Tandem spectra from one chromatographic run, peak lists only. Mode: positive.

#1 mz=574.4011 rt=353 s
297.7163  100; 419.4198  96

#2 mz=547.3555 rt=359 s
529.3719  100; 487.2164  96; 530.3226  81; 547.3577  45; 488.2848  27; 538.1775  26; 449.0902  13; 528.4890  13; 475.3612  12; 489.3810  11

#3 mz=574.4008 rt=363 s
556.3746  100; 487.3903  66; 555.3875  62; 455.2839  49; 557.1867  47; 431.3219  46; 514.4929  36; 222.1411  36; 377.1881  34; 444.3961  31

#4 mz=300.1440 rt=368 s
282.1738  100; 283.1741  90; 265.2433  35; 264.3068  23; 212.1588  21; 239.9806  13; 104.0625  13; 209.0414  12; 83.0054  11; 168.0796  10

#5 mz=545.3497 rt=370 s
527.3789  100; 484.1617  62; 485.1720  46; 483.1938  25; 487.2493  20; 509.2835  19; 528.3008  18; 184.0841  18; 526.3968  17; 355.1915  15

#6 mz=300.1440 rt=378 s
283.1262  100; 282.2661  49; 264.0849  22; 167.9465  21; 240.0745  20; 256.1584  17; 106.1284  15; 254.0606  14; 182.8140  10; 130.0729  9

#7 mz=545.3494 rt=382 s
184.0733  100; 185.0767  23

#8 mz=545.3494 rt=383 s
527.2893  100; 183.9373  59; 184.9956  19; 484.8661  17; 509.3073  15; 528.2991  12; 526.6481  11; 487.2442  10; 536.6957  7; 385.1467  6

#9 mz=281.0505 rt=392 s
263.2504  100; 207.1448  58; 151.0717  20; 206.1755  15; 205.0716  13; 221.2263  12; 155.1420  10; 137.1377  8; 238.2606  7; 165.0560  7

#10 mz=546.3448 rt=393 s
184.0733  100; 185.0770  37; 186.0778  25; 546.3472  6; 104.1069  6

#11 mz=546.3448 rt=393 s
528.3223  100; 184.0135  95; 527.3220  46; 529.3199  42; 185.0150  36; 186.0344  19

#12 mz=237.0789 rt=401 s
103.9785  100; 219.2110  89; 209.1943  32; 171.0892  24; 179.0374  17; 163.0807  16; 195.1178  11; 153.1323  10; 159.2087  9; 201.1136  9

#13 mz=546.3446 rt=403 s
184.0733  100; 104.1068  42; 185.0770  35; 186.0777  20; 546.3459  20; 105.1101  13; 528.3354  8

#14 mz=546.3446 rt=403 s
527.3146  100; 528.2828  94; 184.0083  34; 529.3011  34; 185.0251  13; 186.0194  4

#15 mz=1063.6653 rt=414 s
184.0733  100; 104.1068  96; 484.2518  55; 483.2483  43; 544.3384  41; 520.3403  36; 485.2543  28; 543.3245  15; 542.3228  11; 502.3293  8

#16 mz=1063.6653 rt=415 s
544.3466  100; 520.3135  61; 543.3404  60; 542.3348  41; 647.4464  18; 484.2645  14; 623.4090  13; 483.2477  11; 502.3643  9; 526.2883  7

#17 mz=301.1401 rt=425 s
240.2211  100; 301.1370  75; 255.1611  14; 245.1601  7; 171.0906  6; 269.1389  5; 243.2360  5; 283.2710  4; 177.0502  4

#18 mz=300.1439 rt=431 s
283.1875  100; 282.2489  69; 240.1335  46; 254.1027  34; 241.2994  31; 140.0299  27; 212.2019  21; 222.9985  20; 258.0850  16; 239.0919  16

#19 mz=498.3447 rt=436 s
480.3245  100; 184.0598  82; 185.0508  37; 479.3561  29; 186.0442  25; 478.3481  5

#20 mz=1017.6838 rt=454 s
184.0733  100; 496.3401  27; 104.1068  16; 522.3558  7; 478.3296  5

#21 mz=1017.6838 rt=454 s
496.3161  100; 522.2965  95; 625.3785  32; 478.2903  18; 504.3321  13; 510.3185  8; 679.3668  6; 536.3423  5

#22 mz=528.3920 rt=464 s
510.2929  100; 511.3098  61; 184.0042  42; 469.2411  4

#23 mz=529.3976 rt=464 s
184.0732  100; 104.1068  38; 185.0768  22; 512.3919  12; 105.1101  9

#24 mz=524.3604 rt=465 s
506.3120  100; 505.3391  32; 183.9978  24; 184.9776  9; 186.0358  6

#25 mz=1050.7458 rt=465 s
184.0735  100; 104.1069  57; 529.3997  50; 522.3564  49; 511.3893  9; 504.3457  9

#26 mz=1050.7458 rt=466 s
522.3211  100; 529.3821  98; 625.4278  27; 632.4863  26; 511.3871  18; 504.3387  17; 543.3805  6; 536.3479  5; 528.5610  5

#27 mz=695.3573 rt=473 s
183.9549  100; 615.1945  59; 686.4454  41; 544.2611  21; 656.5125  17; 411.3356  14; 619.9804  13; 505.3121  11; 251.1342  10; 362.8343  10

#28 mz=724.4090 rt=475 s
638.3194  100; 637.4105  49; 690.5538  31; 707.5284  25; 706.3949  21; 544.4155  18; 691.5837  15; 665.3801  14; 481.4727  13; 605.4012  12

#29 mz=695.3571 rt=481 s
184.1735  100; 560.1433  93; 635.4070  83; 634.0676  82; 636.4618  71; 575.2000  70; 466.4066  68; 439.4362  65; 656.7040  59; 531.2084  58

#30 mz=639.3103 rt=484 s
583.2485  100; 527.1860  27; 582.2460  22; 639.3122  18; 526.1841  13; 394.0899  8; 395.0914  7; 393.0862  4

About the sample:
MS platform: LTQ Velos ETD
Method: LC-MS/MS lipidomics positive mode
Run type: pooled QC
Dataset: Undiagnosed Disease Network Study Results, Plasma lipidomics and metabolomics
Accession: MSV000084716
